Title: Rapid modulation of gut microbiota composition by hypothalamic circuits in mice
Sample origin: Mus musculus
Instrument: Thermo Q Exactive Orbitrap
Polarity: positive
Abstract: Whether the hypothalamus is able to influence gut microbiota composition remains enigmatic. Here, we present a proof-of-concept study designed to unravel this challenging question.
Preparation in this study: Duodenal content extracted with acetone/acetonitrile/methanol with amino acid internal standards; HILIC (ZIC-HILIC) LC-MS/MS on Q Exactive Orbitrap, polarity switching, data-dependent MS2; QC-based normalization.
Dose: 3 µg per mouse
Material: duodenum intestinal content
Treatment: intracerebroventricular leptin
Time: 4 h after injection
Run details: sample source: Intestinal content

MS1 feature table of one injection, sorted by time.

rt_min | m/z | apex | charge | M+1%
4.03 | 545.2928 | 9.1e4 | - | -
4.03 | 414.2338 | 7.9e4 | - | -
4.03 | 517.3817 | 6.5e4 | - | -
4.03 | 500.3420 | 5.2e4 | - | -
4.03 | 402.3573 | 4.5e4 | - | -
4.03 | 211.1075 | 4.2e4 | - | -
4.08 | 222.1850 | 2.2e5 | 1 | 19
4.08 | 533.3943 | 1.5e5 | 1 | 32
4.08 | 100.0392 | 6.1e4 | - | -
4.08 | 526.2640 | 5.4e4 | - | -
4.08 | 372.3104 | 3.4e4 | - | -
4.13 | 162.0582 | 1.3e6 | - | -
4.13 | 122.0963 | 6.7e5 | 1 | 9
4.13 | 227.1388 | 5.3e5 | 1 | 11
4.13 | 180.1382 | 3.6e5 | - | -
4.13 | 186.2215 | 9.6e4 | - | -
4.13 | 128.1433 | 5.5e4 | - | -
4.13 | 187.1076 | 5.0e4 | - | -
4.13 | 166.0804 | 3.7e4 | - | -
4.13 | 534.3569 | 3.7e4 | - | -
4.13 | 466.2888 | 3.4e4 | - | -
4.13 | 360.1916 | 3.4e4 | - | -
4.13 | 601.3182 | 3.4e4 | - | -
4.13 | 146.0811 | 3.0e4 | - | -
4.19 | 446.3992 | 2.0e5 | - | -
4.19 | 162.1276 | 8.0e4 | - | -
4.19 | 503.3143 | 6.5e4 | - | -
4.19 | 236.2008 | 4.1e4 | - | -
4.24 | 444.3832 | 5.4e5 | 1 | 33
4.24 | 496.2717 | 3.2e5 | 1 | 33
4.24 | 414.3360 | 3.0e5 | - | -
4.24 | 514.2831 | 2.9e5 | 1 | 21
4.24 | 104.0528 | 1.7e5 | - | -
4.24 | 215.1388 | 1.4e5 | - | -
4.24 | 326.1089 | 1.0e5 | - | -
4.24 | 240.1955 | 9.7e4 | - | -
4.24 | 375.1868 | 6.6e4 | - | -
4.24 | 432.3832 | 6.2e4 | - | -
4.24 | 387.1868 | 5.5e4 | - | -
4.24 | 204.1494 | 4.5e4 | - | -
4.24 | 443.3705 | 4.2e4 | - | -
4.24 | 513.3529 | 4.0e4 | - | -
4.24 | 661.3177 | 3.5e4 | - | -
4.24 | 132.8256 | 3.0e4 | - | -
4.30 | 496.3263 | 7.6e4 | - | -
4.35 | 515.3146 | 8.3e5 | 1 | 24
4.35 | 534.3083 | 5.1e5 | 1 | 31
4.35 | 498.2882 | 2.9e5 | 1 | 38
4.35 | 767.3999 | 2.3e5 | - | -
4.35 | 781.3793 | 2.2e5 | - | -
4.35 | 320.1599 | 2.0e5 | - | -
4.35 | 226.1434 | 1.3e5 | - | -
4.35 | 261.1077 | 1.2e5 | - | -
4.35 | 219.0974 | 1.2e5 | - | -
4.35 | 480.2772 | 1.0e5 | - | -
4.35 | 158.0997 | 6.6e4 | - | -
4.35 | 288.1986 | 6.6e4 | - | -
4.35 | 95.0562 | 4.1e4 | - | -
4.40 | 84.0807 | 1.3e6 | - | -
4.40 | 138.0424 | 4.4e5 | - | -
4.40 | 269.1006 | 4.0e5 | - | -
4.40 | 155.1065 | 4.0e5 | - | -
4.40 | 373.2077 | 3.9e5 | 1 | 19
4.40 | 67.0418 | 2.9e5 | - | -
4.40 | 513.2995 | 2.7e5 | - | -
4.40 | 312.1295 | 2.5e5 | - | -
4.40 | 792.5742 | 2.1e5 | 1 | 49
4.40 | 372.3463 | 1.9e5 | 1 | 24
4.40 | 163.1229 | 1.6e5 | - | -
4.40 | 472.2760 | 1.5e5 | - | -
4.40 | 357.2126 | 1.5e5 | - | -
4.40 | 427.2545 | 1.4e5 | - | -
4.40 | 137.0640 | 1.4e5 | - | -
4.40 | 144.0654 | 1.3e5 | - | -
4.40 | 141.1132 | 1.3e5 | - | -
4.40 | 343.1971 | 1.2e5 | - | -
4.40 | 196.1695 | 1.2e5 | - | -
4.40 | 417.2336 | 1.0e5 | - | -
4.40 | 92.0021 | 8.9e4 | - | -
4.40 | 573.3567 | 8.6e4 | - | -
4.40 | 67.0248 | 8.2e4 | - | -
4.40 | 106.0525 | 7.2e4 | - | -
4.40 | 560.3066 | 4.4e4 | - | -
4.40 | 140.0817 | 4.4e4 | - | -
4.40 | 342.1807 | 2.8e4 | - | -
4.46 | 868.4584 | 2.3e5 | 1 | 48
4.46 | 121.0397 | 1.3e5 | - | -
4.46 | 583.3440 | 7.4e4 | - | -
4.46 | 180.0877 | 6.5e4 | - | -
4.46 | 360.1647 | 4.1e4 | - | -
4.51 | 137.0370 | 5.7e5 | - | -
4.51 | 137.0568 | 5.3e5 | - | -
4.51 | 404.1421 | 4.3e5 | - | -
4.51 | 636.3424 | 3.1e5 | 1 | 40
4.51 | 272.1600 | 2.8e5 | - | -
4.51 | 764.5430 | 2.4e5 | 1 | 46
4.51 | 137.0343 | 2.3e5 | - | -
4.51 | 83.0811 | 1.9e5 | - | -
4.51 | 634.3259 | 1.1e5 | 1 | 34
4.51 | 137.0712 | 8.5e4 | - | -
